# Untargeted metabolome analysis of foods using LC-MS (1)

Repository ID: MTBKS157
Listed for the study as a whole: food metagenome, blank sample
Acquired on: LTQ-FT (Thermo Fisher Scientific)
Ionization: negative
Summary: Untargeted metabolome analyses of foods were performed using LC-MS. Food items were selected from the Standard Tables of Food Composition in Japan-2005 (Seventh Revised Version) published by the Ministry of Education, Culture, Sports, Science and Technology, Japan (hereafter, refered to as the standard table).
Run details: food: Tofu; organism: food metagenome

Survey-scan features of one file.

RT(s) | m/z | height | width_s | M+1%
2257 | 905.404 | 2.6e4 | 13 | 49
2257 | 829.259 | 1.7e4 | 16 | 35
2257 | 423.143 | 1.7e4 | 18 | 25
2257 | 548.008 | 1.7e4 | 21 | 20
2260 | 965.332 | 3.0e4 | 13 | 46
2260 | 720.300 | 3.0e4 | 16 | 34
2260 | 476.055 | 2.4e4 | 21 | 32
2260 | 512.031 | 2.0e4 | 21 | 19
2260 | 450.162 | 1.8e4 | 21 | 22
2260 | 799.298 | 1.8e4 | 13 | 34
2262 | 539.105 | 3.6e4 | 20 | 20
2264 | 803.335 | 1.8e4 | 14 | 32
2264 | 986.011 | 1.7e4 | 11 | 87
2266 | 963.007 | 3.5e4 | 14 | 140
2266 | 643.331 | 3.1e4 | 14 | 28
2269 | 461.167 | 8.9e4 | 14 | 19
2269 | 504.178 | 2.2e4 | 16 | 31
2269 | 415.161 | 1.8e4 | 14 | 17
2271 | 519.115 | 4.0e4 | 16 | 24
2271 | 475.125 | 2.8e4 | 18 | 24
2273 | 713.230 | 1.9e4 | 14 | 32
2276 | 582.241 | 4.4e4 | 13 | 25
2276 | 555.172 | 1.6e4 | 18 | 36
2278 | 435.130 | 9.5e4 | 16 | 22
2278 | 1085.505 | 3.1e4 | 11 | 46
2278 | 1039.500 | 1.8e4 | 11 | 60
2278 | 609.277 | 1.6e4 | 13 | 31
2280 | 852.378 | 6.0e4 | 13 | 41
2280 | 741.208 | 1.6e4 | 13 | 35
2280 | 889.336 | 1.6e4 | 16 | 50
2282 | 225.113 | 2.3e4 | 13 | 14
2282 | 545.225 | 2.0e4 | 15 | 24
2284 | 369.083 | 3.9e4 | 18 | 17
2284 | 638.203 | 2.9e4 | 13 | 27
2289 | 569.115 | 6.6e4 | 19 | 23
2289 | 529.193 | 4.4e4 | 14 | 22
2289 | 485.203 | 3.0e4 | 16 | 22
2289 | 727.267 | 1.9e4 | 14 | 32
2289 | 725.288 | 1.6e4 | 16 | 25
2291 | 623.162 | 2.5e4 | 14 | 28
2293 | 509.094 | 3.1e4 | 19 | 25
2296 | 713.230 | 3.4e4 | 17 | 36
2306 | 580.225 | 6.5e4 | 14 | 21
2306 | 967.348 | 5.9e4 | 14 | 47
2306 | 907.420 | 3.9e4 | 12 | 39
2306 | 641.173 | 3.3e4 | 14 | 26
2310 | 647.293 | 7.2e4 | 15 | 25
2310 | 1081.474 | 5.5e4 | 13 | 49
2312 | 225.113 | 2.7e4 | 22 | 15
2312 | 1105.474 | 1.7e4 | 11 | 45
2316 | 989.353 | 3.5e4 | 25 | 44
2316 | 893.313 | 1.9e4 | 24 | 40
2316 | 611.148 | 1.9e4 | 12 | 22
2316 | 817.387 | 1.6e4 | 12 | 44
2318 | 421.164 | 2.7e4 | 17 | 19
2318 | 515.250 | 2.6e4 | 15 | 31
2323 | 713.231 | 1.9e4 | 14 | 33
2325 | 569.115 | 5.8e4 | 14 | 25
2325 | 835.304 | 2.4e4 | 16 | 43
2330 | 307.086 | 3.4e4 | 21 | 11
2330 | 763.173 | 2.5e4 | 14 | 39
2330 | 757.203 | 2.2e4 | 14 | 32
2330 | 539.105 | 1.9e4 | 23 | 26
2330 | 313.057 | 1.8e4 | 16 | 15
2332 | 1037.352 | 6.7e4 | 11 | 44
2339 | 1015.332 | 4.3e4 | 11 | 49
2341 | 307.086 | 3.0e4 | 11 | -
2341 | 565.250 | 2.0e4 | 25 | 30
2341 | 519.245 | 1.7e4 | 25 | 21
2350 | 389.182 | 5.1e4 | 12 | 15
2355 | 565.202 | 2.1e4 | 14 | 25
2358 | 403.161 | 4.5e4 | 14 | 18
2358 | 601.192 | 2.9e4 | 14 | 30
2360 | 555.173 | 3.2e4 | 16 | 24
2362 | 441.198 | 2.4e4 | 14 | 18
2364 | 537.219 | 6.9e4 | 14 | 22
2364 | 509.094 | 1.6e4 | 19 | -
2367 | 539.105 | 1.8e4 | 22 | 25
2372 | 585.183 | 3.7e4 | 15 | 22
2377 | 1002.418 | 6.7e4 | 13 | 47
2377 | 429.177 | 2.4e4 | 18 | 21
2387 | 379.161 | 2.3e4 | 16 | 12
2387 | 915.336 | 1.7e4 | 13 | 43
2390 | 679.152 | 5.6e4 | 28 | 30
2390 | 877.953 | 4.2e4 | 13 | 99
2393 | 281.139 | 2.1e4 | 18 | 16
2393 | 900.956 | 2.1e4 | 15 | 79
2393 | 549.256 | 1.6e4 | 13 | 24
2395 | 403.161 | 3.7e4 | 21 | 17
2398 | 842.435 | 1.0e5 | 15 | 81
2398 | 491.177 | 5.7e4 | 15 | 19
2398 | 888.440 | 4.3e4 | 13 | 88
2398 | 865.438 | 3.9e4 | 15 | 86
2400 | 519.245 | 1.7e4 | 18 | 19
2400 | 509.094 | 1.7e4 | 18 | -
2403 | 767.241 | 2.2e4 | 31 | -
2406 | 583.123 | 4.3e4 | 13 | 23
2406 | 547.146 | 3.1e4 | 16 | 25
2406 | 610.142 | 1.8e4 | 13 | 26
2408 | 563.235 | 1.8e4 | 16 | 24
2411 | 227.129 | 2.3e4 | 16 | -
2411 | 714.244 | 2.2e4 | 13 | 30
2416 | 269.046 | 2.9e4 | 16 | 13
2416 | 743.298 | 2.4e4 | 13 | 29
2416 | 467.076 | 1.8e4 | 16 | 23
2416 | 405.177 | 1.6e4 | 10 | -
2419 | 507.209 | 3.7e4 | 13 | 21
2426 | 403.161 | 6.2e4 | 18 | 17
2429 | 405.177 | 4.6e4 | 15 | 14
2429 | 577.157 | 3.7e4 | 15 | 24
2429 | 613.133 | 2.4e4 | 15 | 24
2432 | 531.209 | 5.8e4 | 15 | 23
2432 | 769.184 | 3.5e4 | 17 | 31
2432 | 799.195 | 3.1e4 | 17 | 33
2434 | 715.239 | 1.6e4 | 13 | 34
2439 | 467.168 | 5.3e4 | 15 | 19
2441 | 1211.502 | 6.4e4 | 12 | 58
2441 | 641.223 | 3.3e4 | 17 | 24
2441 | 585.221 | 1.7e4 | 20 | 22
2444 | 685.272 | 1.9e4 | 17 | 33
2446 | 913.395 | 3.2e4 | 12 | 48
2449 | 504.152 | 1.7e4 | 20 | 22
2451 | 615.287 | 5.8e4 | 12 | 21
2451 | 473.167 | 4.2e4 | 29 | 19
2454 | 567.230 | 4.6e4 | 14 | 23
2454 | 253.051 | 2.1e4 | 7 | -
2463 | 565.215 | 2.5e4 | 17 | 25
2465 | 573.162 | 4.6e4 | 25 | 26
2468 | 429.177 | 3.1e4 | 17 | 17
2470 | 475.183 | 1.8e4 | 14 | 26
2473 | 403.162 | 5.6e4 | 16 | 17
2475 | 581.189 | 1.7e4 | 16 | 28
2477 | 577.943 | 1.8e4 | 27 | -
2477 | 819.274 | 1.7e4 | 14 | 35
2479 | 281.140 | 6.4e4 | 16 | 12
2479 | 899.459 | 2.2e4 | 14 | 78
2481 | 937.301 | 4.6e4 | 12 | 43
2481 | 681.169 | 3.2e4 | 30 | 42
2481 | 889.318 | 2.7e4 | 14 | 46
2481 | 613.856 | 1.8e4 | 9 | -
2483 | 1113.366 | 5.0e4 | 13 | 83
2483 | 1019.344 | 4.4e4 | 18 | 58
2483 | 521.225 | 3.0e4 | 15 | 29
2483 | 461.098 | 2.3e4 | 24 | 40
2485 | 639.158 | 4.1e4 | 15 | 29
2485 | 461.118 | 3.3e4 | 19 | 14
2485 | 461.093 | 2.9e4 | 15 | 32
2485 | 613.837 | 2.5e4 | 11 | -
2485 | 593.153 | 2.4e4 | 15 | 25
2485 | 1120.626 | 2.1e4 | 18 | -
2485 | 1124.128 | 2.0e4 | 17 | -
2485 | 552.451 | 1.8e4 | 26 | -
2485 | 461.124 | 1.8e4 | 19 | 18
2485 | 1122.374 | 1.7e4 | 19 | -
2485 | 1127.653 | 1.6e4 | 19 | -
2485 | 1055.273 | 1.6e4 | 11 | 57
2487 | 1039.274 | 8.5e4 | 11 | 126
2487 | 1247.334 | 8.1e4 | 11 | 91
2487 | 1062.277 | 6.0e4 | 11 | 118
2487 | 1247.835 | 5.7e4 | 11 | 129
2487 | 505.136 | 5.0e4 | 26 | -
2487 | 690.574 | 3.7e4 | 10 | -
2487 | 613.846 | 3.6e4 | 17 | -
2487 | 964.837 | 2.8e4 | 21 | -
2487 | 575.272 | 2.8e4 | 9 | 21
2487 | 517.720 | 2.7e4 | 19 | -
2487 | 750.211 | 2.6e4 | 21 | -
2487 | 789.225 | 2.6e4 | 10 | -
2487 | 669.163 | 2.6e4 | 15 | 38
2487 | 962.255 | 2.5e4 | 26 | -
2487 | 1270.336 | 2.3e4 | 7 | 112
2487 | 747.094 | 2.3e4 | 19 | -
2487 | 552.463 | 2.3e4 | 13 | -
2487 | 675.756 | 2.0e4 | 17 | -
2487 | 516.976 | 2.0e4 | 21 | -
2487 | 748.649 | 2.0e4 | 19 | -
2487 | 531.246 | 1.9e4 | 13 | -
2487 | 560.325 | 1.9e4 | 21 | -
2487 | 394.619 | 1.8e4 | 13 | -
2487 | 175.449 | 1.7e4 | 11 | -
2487 | 1293.339 | 1.6e4 | 13 | 68
2487 | 854.220 | 1.6e4 | 11 | 97
2487 | 1312.364 | 1.6e4 | 11 | 199
2487 | 563.838 | 1.5e4 | 21 | -
2488 | 632.200 | 7.5e4 | 17 | 27
2488 | 877.193 | 6.7e4 | 15 | 52
2488 | 563.178 | 3.0e4 | 19 | 20
2488 | 981.235 | 2.9e4 | 15 | 38
2488 | 843.105 | 2.8e4 | 24 | -
2488 | 614.745 | 2.8e4 | 21 | -
2488 | 562.956 | 2.7e4 | 21 | -
2488 | 519.215 | 2.6e4 | 19 | 25
2488 | 612.651 | 2.5e4 | 21 | -
2488 | 1104.306 | 2.5e4 | 11 | 131
2488 | 562.076 | 2.4e4 | 21 | -
2488 | 677.028 | 2.3e4 | 19 | -
2488 | 967.432 | 2.2e4 | 24 | -
2488 | 865.316 | 2.2e4 | 15 | 35
2488 | 424.973 | 2.1e4 | 13 | -
2488 | 673.226 | 2.0e4 | 21 | -
2488 | 252.043 | 2.0e4 | 19 | 21
2488 | 561.199 | 1.9e4 | 19 | -
2488 | 959.688 | 1.9e4 | 24 | -
2488 | 869.252 | 1.9e4 | 12 | 99
2488 | 415.089 | 1.8e4 | 18 | -
2488 | 561.035 | 1.8e4 | 28 | 29
2488 | 610.571 | 1.6e4 | 19 | -
2488 | 460.387 | 1.6e4 | 19 | -
2490 | 591.231 | 1.6e4 | 14 | -
2490 | 661.197 | 1.6e4 | 11 | 70
2493 | 1025.260 | 5.4e4 | 14 | 54
2493 | 603.252 | 1.7e4 | 14 | 32
2495 | 907.232 | 5.9e4 | 14 | 49
2495 | 613.835 | 2.3e4 | 10 | -
2497 | 471.188 | 1.0e5 | 14 | 23
2497 | 739.211 | 6.8e4 | 14 | 29
2497 | 473.204 | 2.1e4 | 16 | -
2499 | 1081.344 | 3.4e4 | 12 | 59
2499 | 645.124 | 3.3e4 | 16 | 23
2499 | 1205.289 | 2.9e4 | 14 | 53
2499 | 1067.329 | 2.6e4 | 12 | 41
2499 | 943.384 | 2.1e4 | 12 | 42
2499 | 486.163 | 1.6e4 | 23 | -
2501 | 441.177 | 3.5e4 | 16 | 23
2503 | 956.481 | 3.1e4 | 12 | 104
2503 | 515.251 | 2.4e4 | 12 | 25
2503 | 449.204 | 2.3e4 | 28 | 19
2503 | 1002.486 | 2.3e4 | 12 | 117
2505 | 639.157 | 3.8e4 | 14 | -
2505 | 456.201 | 2.2e4 | 19 | 20
2507 | 702.311 | 3.7e4 | 13 | 30
2509 | 531.209 | 7.3e4 | 15 | 20
2513 | 575.178 | 4.9e4 | 20 | 24
2513 | 663.158 | 3.1e4 | 13 | 28
2515 | 651.215 | 2.3e4 | 16 | 23
2515 | 813.357 | 2.2e4 | 16 | 43
2518 | 567.126 | 4.7e4 | 20 | 17
2518 | 508.111 | 3.9e4 | 18 | 21
2518 | 367.068 | 1.8e4 | 22 | -
2518 | 363.109 | 1.7e4 | 22 | 20
2518 | 1131.252 | 1.6e4 | 18 | 56
2520 | 927.215 | 4.0e4 | 18 | 47
2520 | 809.232 | 2.9e4 | 14 | 40
2520 | 535.147 | 2.4e4 | 20 | 29
2520 | 597.183 | 1.9e4 | 18 | 25
2520 | 591.046 | 1.6e4 | 14 | 28
2522 | 696.195 | 4.8e4 | 18 | 29
2522 | 327.073 | 2.6e4 | 22 | 18
2522 | 1161.263 | 2.3e4 | 16 | 69
2525 | 1191.274 | 1.6e4 | 14 | 44
2527 | 661.272 | 6.4e4 | 16 | 28
2527 | 643.225 | 4.2e4 | 16 | 29
2527 | 294.099 | 2.9e4 | 38 | 16
2527 | 827.338 | 1.6e4 | 16 | 42
2529 | 250.072 | 5.1e4 | 20 | 13
2529 | 623.256 | 2.8e4 | 13 | 29
2531 | 681.278 | 2.6e4 | 45 | 30
2531 | 980.411 | 1.9e4 | 13 | 44
2536 | 441.177 | 3.7e4 | 14 | 18
2536 | 569.116 | 2.4e4 | 21 | 22
2538 | 710.210 | 1.8e4 | 16 | 35
2538 | 512.204 | 1.8e4 | 16 | 25
2541 | 339.088 | 3.7e4 | 10 | 19
2543 | 473.131 | 2.1e4 | 17 | 17
2545 | 559.277 | 5.6e4 | 15 | 26
2545 | 491.214 | 5.6e4 | 15 | 20
2545 | 369.098 | 1.8e4 | 17 | 21
2548 | 609.110 | 7.3e4 | 64 | 25
2548 | 449.203 | 2.8e4 | 17 | 22
2548 | 367.067 | 1.9e4 | 20 | 16
2551 | 1131.250 | 3.3e4 | 13 | 54
2551 | 606.279 | 1.7e4 | 13 | 22
2553 | 367.177 | 1.9e4 | 24 | 19
2553 | 685.236 | 1.6e4 | 15 | 31
2556 | 435.130 | 4.0e4 | 15 | 20
2558 | 533.224 | 1.0e5 | 14 | 23
2558 | 589.250 | 2.5e4 | 14 | 29
2558 | 335.125 | 2.4e4 | 19 | 15
2560 | 783.294 | 2.1e4 | 16 | 27
2563 | 597.183 | 2.8e4 | 14 | 23
2563 | 663.268 | 2.7e4 | 17 | 35
2563 | 605.246 | 1.8e4 | 17 | 31
2565 | 820.308 | 4.1e4 | 14 | 42
2565 | 1078.467 | 2.4e4 | 17 | 52
2567 | 695.147 | 3.8e4 | 17 | 27
2570 | 583.310 | 4.0e4 | 12 | 26
2572 | 611.198 | 4.0e4 | 14 | 24
2575 | 335.171 | 2.5e4 | 14 | 12
2575 | 1283.088 | 1.9e4 | 12 | 122
2575 | 403.161 | 1.5e4 | 19 | 20
2577 | 618.241 | 1.7e4 | 16 | 28
2582 | 649.252 | 6.7e4 | 19 | 32
2584 | 336.109 | 2.5e4 | 21 | 15
2586 | 631.241 | 8.7e4 | 16 | 30
2586 | 545.188 | 2.4e4 | 14 | 28
2586 | 1029.255 | 1.9e4 | 14 | 48
2588 | 663.288 | 5.1e4 | 14 | -
2588 | 567.209 | 4.5e4 | 17 | 26
2591 | 549.256 | 7.4e4 | 14 | 23
2591 | 503.250 | 6.4e4 | 14 | 22
2591 | 521.203 | 4.3e4 | 14 | 21
2593 | 369.192 | 2.4e4 | 7 | 29
2596 | 607.261 | 2.0e4 | 14 | 29
2596 | 513.235 | 1.5e4 | 17 | 23
2598 | 563.141 | 8.3e4 | 14 | 25
2598 | 664.295 | 7.9e4 | 14 | 65
2598 | 687.298 | 4.3e4 | 14 | 56
2598 | 369.192 | 4.1e4 | 9 | 17
2598 | 641.293 | 4.0e4 | 14 | 65
2598 | 599.118 | 1.9e4 | 14 | 30
2600 | 505.193 | 3.0e4 | 16 | 18
2603 | 571.240 | 5.4e4 | 12 | 27
2603 | 595.203 | 3.0e4 | 14 | 26
2605 | 491.178 | 2.3e4 | 14 | 18
2607 | 499.240 | 2.7e4 | 14 | 19
2607 | 529.230 | 2.4e4 | 14 | 27
2612 | 1113.240 | 3.4e4 | 12 | 44
2612 | 1161.263 | 1.9e4 | 14 | 55
2615 | 517.099 | 9.5e4 | 14 | 22
2615 | 581.115 | 6.8e4 | 21 | 24
2615 | 593.246 | 5.3e4 | 14 | 24
2615 | 269.046 | 3.5e4 | 16 | 12
2615 | 1083.229 | 2.5e4 | 14 | 53
2615 | 825.321 | 2.5e4 | 14 | 43
2615 | 1035.208 | 1.9e4 | 14 | 55
2617 | 691.236 | 4.4e4 | 14 | 34
2617 | 603.230 | 2.1e4 | 16 | 24
2617 | 633.295 | 1.9e4 | 14 | 48
2619 | 727.317 | 5.4e4 | 14 | 71
2619 | 679.301 | 2.5e4 | 14 | 57
2619 | 656.298 | 2.3e4 | 14 | 60
2624 | 803.262 | 5.1e4 | 14 | 31
2624 | 461.109 | 2.6e4 | 16 | 28
2624 | 517.193 | 2.3e4 | 14 | 22
2626 | 655.225 | 1.8e4 | 14 | 29
2633 | 867.236 | 3.0e4 | 12 | 46
2633 | 501.198 | 1.6e4 | 15 | 23
2636 | 999.244 | 2.0e4 | 17 | 50
2636 | 683.220 | 1.8e4 | 17 | 31
2638 | 629.267 | 7.4e4 | 13 | 24
2638 | 543.245 | 5.5e4 | 12 | 22
2638 | 589.251 | 2.9e4 | 15 | 22
2638 | 619.167 | 2.2e4 | 15 | 30
2638 | 583.262 | 2.1e4 | 13 | 25
2641 | 599.118 | 9.5e4 | 18 | 26
2641 | 269.046 | 3.2e4 | 18 | 18
2641 | 1129.272 | 3.1e4 | 13 | 58
2641 | 626.137 | 2.9e4 | 15 | 19
2646 | 529.230 | 4.1e4 | 15 | 26
2646 | 609.219 | 1.7e4 | 31 | 24
2648 | 661.272 | 8.4e4 | 15 | 26
2648 | 493.099 | 4.5e4 | 47 | 21
2648 | 800.425 | 2.0e4 | 15 | 38
2651 | 551.105 | 8.2e4 | 21 | 22
2651 | 597.146 | 6.3e4 | 15 | 24
2651 | 513.198 | 2.6e4 | 15 | 17
2651 | 979.406 | 2.2e4 | 15 | 49
2651 | 701.306 | 1.6e4 | 15 | 40
2653 | 531.245 | 2.9e4 | 13 | 22
2656 | 645.183 | 2.4e4 | 33 | 31
2656 | 935.378 | 2.1e4 | 16 | 46
2659 | 988.276 | 1.6e4 | 40 | -
2664 | 253.051 | 4.7e4 | 10 | -
2666 | 417.119 | 5.2e4 | 15 | 18
2666 | 377.136 | 1.8e4 | 20 | 22
2669 | 583.269 | 2.8e4 | 15 | 52
2669 | 491.120 | 1.7e4 | 15 | 26
2669 | 697.199 | 1.6e4 | 17 | 25
2671 | 445.114 | 3.3e4 | 15 | 18
2674 | 501.235 | 7.3e4 | 15 | 19
2674 | 1003.348 | 5.6e4 | 17 | 53
2674 | 741.226 | 3.8e4 | 15 | 27
2674 | 537.212 | 3.5e4 | 15 | 23
2674 | 657.313 | 1.9e4 | 12 | 24
2674 | 1095.265 | 1.8e4 | 17 | 62
2674 | 311.099 | 1.8e4 | 15 | 12
2676 | 593.152 | 8.7e4 | 17 | 27
2676 | 564.230 | 2.3e4 | 12 | 18
2681 | 1171.392 | 2.3e4 | 17 | 54
2683 | 551.105 | 7.2e4 | 17 | 23
2683 | 675.193 | 6.7e4 | 34 | 32
2686 | 1037.223 | 2.3e4 | 28 | 51
2688 | 635.163 | 5.1e4 | 16 | 27
2691 | 455.214 | 3.6e4 | 14 | 18
2691 | 1093.343 | 2.5e4 | 14 | 47
2691 | 1053.218 | 1.5e4 | 16 | 46
2693 | 501.199 | 3.6e4 | 16 | 22
2693 | 1113.239 | 3.2e4 | 16 | 49
2693 | 1181.267 | 2.7e4 | 16 | 68
2693 | 911.323 | 2.3e4 | 13 | 41
2693 | 1003.307 | 1.9e4 | 16 | 59
2695 | 461.110 | 3.8e4 | 18 | 20
2695 | 661.947 | 2.1e4 | 28 | 33
2699 | 559.241 | 2.9e4 | 14 | 22
2699 | 1015.348 | 2.7e4 | 14 | 58
2702 | 534.250 | 7.5e4 | 25 | 19
2702 | 791.322 | 2.4e4 | 11 | 36
2702 | 449.110 | 2.3e4 | 16 | 24
2704 | 809.290 | 3.0e4 | 18 | 37
2704 | 1036.362 | 1.9e4 | 23 | 53
